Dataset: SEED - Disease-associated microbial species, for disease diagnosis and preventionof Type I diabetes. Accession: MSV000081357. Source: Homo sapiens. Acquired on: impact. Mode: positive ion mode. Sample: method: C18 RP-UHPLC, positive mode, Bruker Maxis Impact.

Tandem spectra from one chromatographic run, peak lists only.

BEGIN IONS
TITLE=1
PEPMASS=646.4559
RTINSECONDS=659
337.1043 100
447.2940 67
409.2655 59
505.3362 55
563.3770 54
621.4171 47
467.3122 46
438.2902 43
496.3278 42
380.2463 38
389.2489 37
622.4210 36
467.8102 31
438.7877 22
END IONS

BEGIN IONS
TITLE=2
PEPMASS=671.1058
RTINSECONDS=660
648.4438 100
648.1087 90
648.7785 63
649.1134 29
649.4484 11
647.7709 3
647.4367 3
END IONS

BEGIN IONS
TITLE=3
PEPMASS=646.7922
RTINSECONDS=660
337.1037 100
447.2942 51
409.2689 39
438.2889 37
505.3345 37
621.4177 36
389.2514 35
563.3751 28
467.3126 25
496.3275 23
380.2462 23
331.2098 22
622.4208 19
467.8116 18
END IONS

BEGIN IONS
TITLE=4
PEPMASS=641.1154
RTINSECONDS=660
638.4315 100
638.0972 70
409.2683 54
447.2926 53
389.2525 47
638.7650 45
438.2871 43
467.3094 42
380.2475 39
639.0988 37
496.3289 34
505.3332 32
438.7904 29
638.9551 29
END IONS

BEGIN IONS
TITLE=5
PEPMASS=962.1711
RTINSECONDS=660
960.6684 100
962.1727 22
960.1664 2
END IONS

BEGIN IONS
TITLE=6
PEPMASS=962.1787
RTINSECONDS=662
960.6698 100
962.1743 22
END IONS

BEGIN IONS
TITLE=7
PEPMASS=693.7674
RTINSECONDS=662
648.4426 100
648.1119 90
691.8006 70
691.4655 60
648.7787 58
692.1350 43
226.9525 37
649.1140 24
216.9232 22
158.9640 14
690.7975 9
667.4543 8
649.4464 7
691.1318 7
END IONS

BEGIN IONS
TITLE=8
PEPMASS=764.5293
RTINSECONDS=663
764.5299 100
438.2877 1
525.3521 1
467.3111 1
496.3342 1
409.2668 1
226.9512 1
END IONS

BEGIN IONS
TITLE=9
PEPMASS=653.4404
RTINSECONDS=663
337.1055 100
649.7819 21
338.1089 15
650.1163 14
653.4389 7
226.9509 6
649.4470 5
649.1182 5
650.4505 5
158.9642 3
648.7815 3
339.1118 3
END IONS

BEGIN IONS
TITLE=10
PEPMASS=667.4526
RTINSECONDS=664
648.1105 100
648.4445 98
648.7792 52
667.4570 29
649.1146 15
649.4502 5
226.9514 4
664.4702 3
END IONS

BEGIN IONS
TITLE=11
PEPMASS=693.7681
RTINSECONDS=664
648.4449 100
691.8016 97
648.1085 94
691.4652 87
648.7780 84
692.1344 60
226.9517 47
216.9245 28
649.1155 28
667.4489 23
667.7953 19
158.9630 15
649.4489 14
668.1277 14
END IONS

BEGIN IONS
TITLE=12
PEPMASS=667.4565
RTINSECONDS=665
648.4440 100
648.1107 96
667.4562 71
648.7789 50
649.1125 20
226.9525 4
649.4456 4
664.4664 3
648.3492 2
END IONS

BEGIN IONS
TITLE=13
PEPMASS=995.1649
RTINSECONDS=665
960.6685 100
961.1711 85
961.6722 60
962.1674 28
962.6716 9
226.9547 7
963.1796 3
362.9267 3
961.0206 3
265.9636 3
991.2050 2
447.9089 2
991.6975 2
960.5276 2
END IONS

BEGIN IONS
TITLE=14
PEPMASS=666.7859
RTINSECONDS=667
666.7844 100
648.4438 93
648.1099 88
648.7783 38
649.1143 11
663.4649 10
664.4663 6
226.9508 6
158.9664 3
649.4458 3
265.9628 3
END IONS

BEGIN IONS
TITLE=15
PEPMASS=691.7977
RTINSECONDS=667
667.4560 100
667.7896 78
691.7983 59
648.4467 49
648.1096 46
668.1233 40
226.9518 34
667.1190 33
666.7841 32
648.7800 31
216.9228 18
158.9650 17
668.4595 15
649.1133 14
END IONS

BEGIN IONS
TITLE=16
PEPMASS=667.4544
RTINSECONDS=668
667.4560 100
648.1091 23
648.4431 22
648.7761 12
649.1107 4
226.9506 2
649.4465 1
158.9646 1
664.4657 1
256.9633 1
665.4606 1
438.2914 1
END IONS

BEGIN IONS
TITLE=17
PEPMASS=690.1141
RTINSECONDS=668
667.4551 100
667.7903 87
668.1260 57
666.7857 34
668.4607 31
226.9512 26
648.1060 25
667.1210 23
648.4445 22
216.9218 15
648.7785 13
668.7915 10
158.9636 6
649.1137 5
END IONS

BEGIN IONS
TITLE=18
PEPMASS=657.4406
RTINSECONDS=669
657.4384 100
317.1729 26
447.2945 19
505.3364 15
226.9529 13
389.2479 12
409.2631 12
621.4186 11
563.3752 9
642.4413 7
496.3279 7
117.0905 7
622.4237 7
313.1982 6
END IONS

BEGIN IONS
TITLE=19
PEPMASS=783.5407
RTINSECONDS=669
764.5279 100
764.1938 74
764.8610 63
783.5400 36
765.1965 28
765.5303 12
226.9479 3
765.8691 2
END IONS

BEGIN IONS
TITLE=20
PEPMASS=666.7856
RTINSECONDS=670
666.7834 100
648.1110 28
648.4427 20
648.7769 9
663.4661 7
649.1088 5
664.4645 4
226.9538 4
409.2700 2
158.9642 2
505.3337 2
389.2502 2
563.3770 2
438.2892 2
END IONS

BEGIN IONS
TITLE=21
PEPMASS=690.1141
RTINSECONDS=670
667.7903 100
667.4557 89
668.1257 68
668.4601 30
667.1223 29
666.7849 25
226.9518 17
668.7950 12
216.9232 8
648.4415 8
648.1095 6
352.8975 4
158.9644 4
667.0526 4
END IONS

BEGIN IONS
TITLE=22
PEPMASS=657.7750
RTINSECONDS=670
657.7759 100
621.4136 14
447.2872 13
389.2501 12
505.3337 11
438.2914 11
496.3309 10
158.9635 9
317.1756 9
467.3051 9
409.2679 9
409.7764 8
642.4479 7
226.9548 7
END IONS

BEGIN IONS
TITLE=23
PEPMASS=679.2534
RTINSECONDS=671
365.1363 100
337.1048 54
366.1401 22
338.1088 9
621.4179 8
505.3340 7
226.9511 7
563.3720 6
447.2953 5
648.1084 5
389.2488 4
677.4585 4
117.0918 4
438.2872 4
END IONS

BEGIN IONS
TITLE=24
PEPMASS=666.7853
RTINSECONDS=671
666.7845 100
648.4424 16
648.1093 15
663.4614 6
648.7775 6
664.4684 5
226.9526 4
438.2904 2
380.2443 2
649.1130 2
621.4178 2
389.2482 2
496.3337 2
467.3066 2
END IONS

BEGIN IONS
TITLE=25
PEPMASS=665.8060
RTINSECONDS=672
663.4667 100
648.1093 53
648.4450 49
226.9530 46
438.2880 38
409.2661 38
389.2518 36
467.3072 35
505.3335 33
447.2966 29
496.3304 25
621.4251 24
525.3533 24
648.7725 23
END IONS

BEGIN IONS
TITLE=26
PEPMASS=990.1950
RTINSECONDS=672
990.1918 100
988.6794 14
226.9515 4
961.1731 4
960.6689 3
430.9122 2
961.6581 1
760.8011 1
120.9876 1
622.4201 1
294.9467 1
206.1411 1
362.9311 1
99.0816 1
END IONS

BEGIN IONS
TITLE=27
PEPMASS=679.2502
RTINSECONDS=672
365.1365 100
337.1039 59
366.1416 28
389.2519 11
621.4205 11
447.2917 10
338.1102 10
505.3351 8
438.2885 8
563.3784 7
467.3096 6
226.9517 6
313.1978 5
409.2636 4
END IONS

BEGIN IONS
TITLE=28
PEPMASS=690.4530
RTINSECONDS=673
667.7910 100
667.4570 89
668.1252 69
668.4596 28
668.7949 11
226.9523 7
666.7818 7
667.1188 7
216.9228 3
669.1254 2
END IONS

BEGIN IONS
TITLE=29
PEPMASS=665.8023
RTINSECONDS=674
663.4651 100
447.2927 43
438.2880 41
226.9516 39
467.3085 36
505.3349 30
496.3300 28
648.1072 27
389.2505 27
621.4202 26
563.3748 26
409.2733 23
438.7892 22
380.2448 20
END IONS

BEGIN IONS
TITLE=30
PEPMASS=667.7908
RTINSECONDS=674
667.7907 100
667.4562 88
668.1254 66
666.7840 6
667.1194 5
667.6504 1
END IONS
